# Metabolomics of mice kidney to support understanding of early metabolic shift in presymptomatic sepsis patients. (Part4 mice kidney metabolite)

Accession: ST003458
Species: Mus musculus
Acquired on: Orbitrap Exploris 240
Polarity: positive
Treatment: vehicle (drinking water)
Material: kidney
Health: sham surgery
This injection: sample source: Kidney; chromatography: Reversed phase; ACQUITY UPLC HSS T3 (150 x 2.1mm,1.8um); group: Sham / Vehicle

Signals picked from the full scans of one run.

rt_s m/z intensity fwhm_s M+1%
386 591.335 1.3e6 3 -
386 552.308 9.9e5 3 80
386 822.892 8.1e5 3 78
386 626.346 6.1e5 3 -
386 497.740 4.3e5 3 -
386 807.064 3.9e5 3 -
386 699.391 3.7e5 5 -
387 423.253 3.5e6 3 43
387 736.075 2.4e6 3 110
387 686.644 2.4e6 3 109
387 479.492 2.3e6 3 57
387 105.033 2.3e6 3 -
387 479.743 2.1e6 3 -
387 180.065 2.1e6 3 -
387 505.011 1.5e6 3 -
387 679.672 1.4e6 3 -
387 704.687 1.2e6 3 114
387 787.950 1.1e6 3 99
387 552.559 1.1e6 3 -
387 701.912 1.0e6 3 95
387 687.646 9.9e5 3 -
387 632.012 9.9e5 3 106
387 429.194 9.9e5 3 -
387 957.976 9.6e5 3 120
387 791.938 7.2e5 3 -
387 680.007 6.8e5 3 -
387 317.147 6.2e5 3 -
387 529.335 6.2e5 3 -
387 653.865 6.2e5 3 76
387 691.864 5.7e5 3 -
387 430.209 5.7e5 3 -
387 462.235 5.6e5 5 -
387 656.960 4.5e5 3 -
387 703.131 4.1e5 3 -
387 191.972 3.2e5 146 -
387 489.242 3.3e6 2 -
387 302.207 3.0e6 4 16
387 216.123 2.2e6 3 -
387 689.982 1.1e6 3 -
387 778.938 1.0e6 3 59
387 302.150 8.8e5 3 -
387 519.628 7.5e5 3 63
387 213.160 7.2e5 5 -
387 324.189 7.2e5 4 -
387 528.291 6.5e5 2 -
387 683.028 6.3e5 3 -
387 530.273 6.2e5 3 124
387 657.629 6.2e5 3 93
387 564.678 5.7e5 3 -
387 615.642 5.0e5 3 -
387 540.961 3.7e5 3 76
387 703.380 3.1e5 4 -
388 202.107 2.3e6 3 -
388 619.980 1.6e6 3 96
388 686.847 1.4e6 3 75
388 272.089 1.3e6 3 -
388 596.584 9.2e5 3 -
388 391.238 7.1e5 3 -
388 583.377 6.1e5 6 72
388 614.313 4.7e5 5 -
388 550.333 4.5e5 3 -
388 657.874 3.3e5 4 -
388 198.112 3.1e5 3 -
389 733.902 2.4e6 3 76
389 675.972 2.1e6 3 118
389 850.432 1.5e6 4 97
389 786.062 1.3e6 3 78
389 760.766 1.3e6 3 113
389 596.835 1.2e6 3 39
389 806.393 9.1e5 3 -
389 477.271 8.9e5 3 -
389 750.184 8.5e5 3 -
389 744.894 6.2e5 3 -
389 749.984 6.1e5 3 -
389 805.163 5.1e5 3 -
389 620.351 4.4e5 3 -
389 537.316 3.1e5 4 -
389 658.360 3.0e6 3 79
389 595.664 2.7e6 3 89
389 508.014 2.1e6 3 -
389 259.108 2.0e6 3 -
389 507.763 1.9e6 3 52
389 818.789 1.8e6 3 132
389 298.116 1.7e6 2 -
389 573.817 1.2e6 3 72
389 267.168 1.2e6 3 -
389 474.293 1.1e6 3 -
389 86.096 1.1e6 3 -
389 334.179 1.0e6 3 -
389 841.423 1.0e6 3 108
389 249.127 9.3e5 2 -
389 721.395 9.1e5 5 75
389 893.496 7.3e5 3 -
389 117.070 6.8e5 4 -
389 614.594 6.3e5 3 -
389 371.228 6.0e5 4 -
389 496.274 5.9e5 3 -
389 614.343 5.4e5 3 -
389 359.229 5.0e5 3 -
389 722.804 4.7e5 3 -
389 508.515 3.9e5 3 -
389 820.123 3.5e5 3 -
389 599.346 3.4e5 3 -
389 205.083 3.4e5 3 -
389 627.330 3.3e5 4 -
389 199.180 3.1e5 3 -
389 936.975 2.8e5 3 184
390 559.672 2.9e6 3 98
390 656.368 2.4e6 3 89
390 624.651 1.1e6 3 86
390 480.290 1.1e6 3 -
390 649.870 1.0e6 3 -
390 778.049 9.3e5 3 130
390 730.367 6.7e5 3 -
390 766.401 6.5e5 3 63
390 812.480 5.9e5 3 121
390 680.822 5.6e5 3 78
391 227.175 2.3e6 3 -
391 627.839 1.8e6 3 60
391 683.854 1.7e6 3 73
391 822.775 1.4e6 2 114
391 420.006 1.2e6 3 -
391 420.256 1.0e6 3 -
391 646.319 8.1e5 4 -
391 430.244 7.6e5 3 -
391 647.138 6.8e5 3 -
391 494.306 6.7e5 3 -
391 753.708 6.6e5 5 120
391 285.124 5.8e5 3 -
391 489.310 5.5e5 2 -
391 781.149 5.2e5 3 131
391 625.843 3.8e5 4 -
391 394.195 3.4e5 3 -
391 638.313 2.2e6 3 -
391 492.817 1.9e6 3 61
391 808.419 1.2e6 3 57
391 798.946 1.0e6 3 -
391 808.168 7.8e5 3 108
391 790.661 7.8e5 3 84
391 368.131 7.2e5 3 -
391 752.438 7.1e5 4 71
391 790.410 6.6e5 3 95
391 660.024 6.3e5 3 163
391 646.936 4.9e5 3 -
391 414.249 4.1e5 3 -
391 812.170 3.2e5 5 -
392 497.620 2.8e6 3 73
392 287.137 2.7e6 3 -
392 745.927 2.6e6 3 78
392 665.336 2.6e6 3 67
392 243.170 2.5e6 3 -
392 541.607 2.3e6 3 96
392 811.908 2.1e6 3 116
392 387.260 2.0e6 5 -
392 409.724 1.5e6 3 -
392 636.357 1.2e6 3 100
392 673.357 1.2e6 3 51
392 572.296 1.1e6 3 -
392 782.721 1.1e6 3 97
392 166.086 8.8e5 3 -
392 288.192 8.1e5 5 -
392 72.081 6.5e5 6 -
392 409.242 6.3e5 4 -
392 603.000 6.3e5 3 133
392 446.260 6.1e5 3 -
392 174.149 6.0e5 2 -
392 533.348 6.0e5 3 -
392 587.684 4.6e5 3 -
392 185.128 4.3e5 5 -
392 846.427 3.8e5 5 -
392 606.357 3.6e5 3 -
393 491.250 1.5e6 2 -
393 657.431 1.1e6 3 -
393 297.127 1.0e6 3 -
393 386.719 9.9e5 3 37
393 486.256 9.4e5 3 -
393 508.238 6.5e5 3 -
393 682.130 5.9e5 3 -
393 484.277 5.7e5 4 -
393 579.287 4.3e5 3 -
393 637.356 3.9e5 3 -
393 837.178 3.7e5 3 -
393 526.962 3.3e5 3 -
393 274.176 3.6e6 3 14
393 555.041 2.1e6 3 -
393 601.287 1.9e6 3 67
393 256.166 1.3e6 3 -
393 647.817 1.2e6 3 72
393 712.640 9.2e5 3 -
393 682.379 9.0e5 3 58
393 503.325 8.7e5 3 -
393 624.843 8.1e5 3 -
393 643.872 7.7e5 3 -
393 712.389 7.4e5 3 -
393 296.158 7.0e5 6 -
393 656.409 6.3e5 3 -
393 70.759 5.8e5 2 -
393 702.373 4.4e5 3 -
393 622.817 2.8e5 3 -
394 522.290 2.7e6 3 83
394 478.272 2.5e6 3 57
394 782.931 1.4e6 3 83
394 746.043 1.1e6 3 121
394 580.293 1.0e6 3 88
394 629.994 1.0e6 3 108
394 345.213 9.3e5 3 -
394 756.689 8.9e5 3 98
394 893.454 8.1e5 2 91
394 735.260 6.7e5 3 -
394 670.342 6.6e5 3 -
394 496.318 6.1e5 3 -
394 683.392 5.6e5 3 -
394 701.402 4.4e5 3 -
395 332.218 3.9e6 3 -
395 432.281 3.8e6 3 -
395 581.806 3.0e6 3 67
395 132.102 2.3e6 3 -
395 786.833 2.3e6 3 98
395 524.891 1.5e6 3 65
395 253.152 1.4e6 3 -
395 554.987 1.4e6 3 71
395 578.359 1.3e6 3 -
395 716.642 1.2e6 2 -
395 591.616 1.2e6 3 100
395 691.649 6.9e5 3 -
395 743.387 3.7e6 3 123
395 582.057 3.5e6 3 -
395 667.340 2.9e6 3 71
395 243.170 2.3e6 3 -
395 260.161 2.3e6 3 -
395 557.792 2.0e6 3 79
395 558.043 1.9e6 3 -
395 616.005 1.4e6 3 -
395 582.558 1.0e6 3 -
395 507.246 9.5e5 3 60
395 616.674 5.9e5 3 -
396 489.365 3.7e6 3 -
396 469.602 3.3e6 3 90
396 558.832 2.5e6 3 42
396 377.185 2.0e6 3 -
396 686.345 1.8e6 3 140
396 846.969 1.5e6 3 -
396 780.078 1.4e6 3 132
396 738.651 1.0e6 3 -
396 371.235 9.5e5 3 -
396 738.401 8.6e5 3 -
396 585.307 8.3e5 5 79
396 732.392 6.1e5 3 162
396 709.046 5.6e5 3 114
397 274.176 3.4e6 3 -
397 86.096 3.3e6 3 -
397 705.359 2.3e6 3 -
397 574.319 2.3e6 3 24
397 368.216 2.3e6 3 -
397 511.793 2.1e6 3 43
397 489.275 2.0e6 3 -
397 680.913 1.8e6 3 -
397 712.869 1.8e6 3 -
397 915.461 1.6e6 3 165
397 856.095 1.5e6 3 131
397 687.386 1.5e6 3 115
397 687.349 1.4e6 3 -
397 395.263 1.3e6 3 -
397 302.207 1.3e6 3 -
397 699.417 1.2e6 3 85
397 331.989 1.2e6 3 70
397 415.219 1.2e6 3 -
397 422.761 1.2e6 3 -
397 336.192 1.1e6 3 -
397 454.278 1.0e6 3 -
397 213.160 8.6e5 3 -
397 781.411 7.7e5 3 -
397 324.190 7.6e5 5 -
397 938.844 6.4e5 3 -
397 745.372 6.2e5 3 -
397 437.201 5.0e5 3 -
397 490.287 4.6e5 4 -
397 760.407 4.1e5 3 -
397 704.606 3.0e6 3 124
397 727.885 2.1e6 3 74
397 485.223 2.0e6 3 79
397 690.602 2.0e6 3 -
397 418.209 1.5e6 3 -
397 413.755 1.5e6 3 -
397 690.852 1.4e6 3 -
397 920.131 1.2e6 3 149
397 866.742 1.1e6 3 125
397 485.592 1.1e6 3 -
397 629.309 7.3e5 3 109
397 772.754 6.6e5 3 157
397 642.323 6.4e5 3 -
397 748.397 5.7e5 3 -
398 518.801 2.5e6 3 54
398 860.765 1.6e6 3 110
398 568.346 1.5e6 3 43
398 524.793 1.4e6 3 -
398 652.115 1.1e6 3 -
398 761.445 1.0e6 3 -
398 623.843 1.0e6 3 -
398 743.854 1.0e6 3 -
398 623.073 8.6e5 3 -
398 623.592 7.0e5 3 -
398 793.896 4.4e5 3 -
398 931.438 3.7e5 3 -
398 76.039 3.2e6 3 -
398 507.294 2.9e6 3 -
398 671.445 2.6e6 3 -
398 373.245 2.6e6 3 -
398 845.188 2.2e6 3 -
398 216.063 2.2e6 3 -
398 829.758 2.1e6 3 155
398 553.274 2.0e6 3 65
398 845.438 2.0e6 3 -
398 665.001 1.8e6 3 115
398 346.180 1.6e6 3 -
398 651.707 1.6e6 3 95
398 829.408 1.5e6 2 -
398 676.351 1.5e6 3 -
398 951.914 1.3e6 3 -
398 675.982 1.2e6 3 -
398 708.111 1.2e6 3 131
398 622.823 1.2e6 3 -
398 514.981 1.2e6 3 -
398 676.552 1.1e6 3 -
398 746.134 7.2e5 3 -
398 771.969 6.7e5 3 -
398 688.133 5.1e5 5 -
399 860.400 3.8e6 3 -
399 507.043 2.2e6 3 88
399 399.128 1.7e6 3 -
399 944.146 1.6e6 3 87
399 608.296 1.2e6 3 -
399 668.874 1.1e6 3 58
399 887.856 7.7e5 3 183
400 67.258 3.5e6 2 -
400 476.307 3.3e6 3 -
400 622.958 3.2e6 3 102
400 281.099 3.0e6 3 -
400 918.467 2.2e6 3 22
400 853.479 2.0e6 2 119
400 328.223 1.7e6 3 -
400 318.202 1.7e6 3 -
400 516.339 1.6e6 3 -
400 918.968 1.2e6 3 -
400 754.917 1.1e6 3 -
400 698.847 7.9e5 3 -
400 708.741 6.2e5 3 -
400 799.677 6.1e5 7 -
400 375.203 3.0e6 3 -
400 825.954 2.7e6 3 99
400 669.350 1.5e6 3 46
400 435.272 6.2e5 6 -
400 799.426 4.3e5 6 -
400 614.313 3.8e5 3 -
401 813.680 3.5e6 3 143
401 591.303 1.5e6 3 -
401 630.360 1.5e6 3 -
401 534.310 1.3e6 3 -
401 651.346 1.0e6 3 -
401 239.137 9.3e5 3 -
401 640.796 7.7e5 3 -
401 772.402 7.0e5 3 -
401 199.180 6.6e5 4 -
401 689.360 4.7e5 7 -
402 202.078 3.9e6 9 9
402 503.540 3.6e6 3 65
402 267.134 3.1e6 3 -
402 503.790 3.0e6 3 -
402 644.333 2.7e6 3 -
402 221.111 2.7e6 3 14
402 466.450 2.5e6 3 -
402 219.113 2.3e6 3 -
402 810.160 2.1e6 3 -
402 466.249 2.0e6 3 -
402 375.130 1.9e6 3 -
402 202.086 1.9e6 3 -
402 146.118 1.7e6 3 -
402 572.235 1.5e6 3 -
402 595.790 1.3e6 3 -
402 791.064 1.2e6 3 108
402 86.304 1.1e6 3 -
402 801.711 1.1e6 3 134
402 776.652 1.1e6 3 -
402 914.483 1.0e6 3 -
402 86.341 1.0e6 3 -
402 599.653 1.0e6 3 93
402 809.660 1.0e6 3 -
402 203.086 9.4e5 9 -
402 350.207 5.0e5 5 -
402 809.909 2.2e6 3 65
402 319.109 2.1e6 3 -
402 788.911 2.1e6 3 -
402 674.051 1.7e6 3 86
402 818.145 1.7e6 3 -
402 817.894 1.5e6 3 -
402 89.380 1.5e6 3 -
402 336.138 1.3e6 3 -
402 732.182 1.1e6 3 -
402 243.170 1.1e6 2 -
402 201.123 9.0e5 3 -
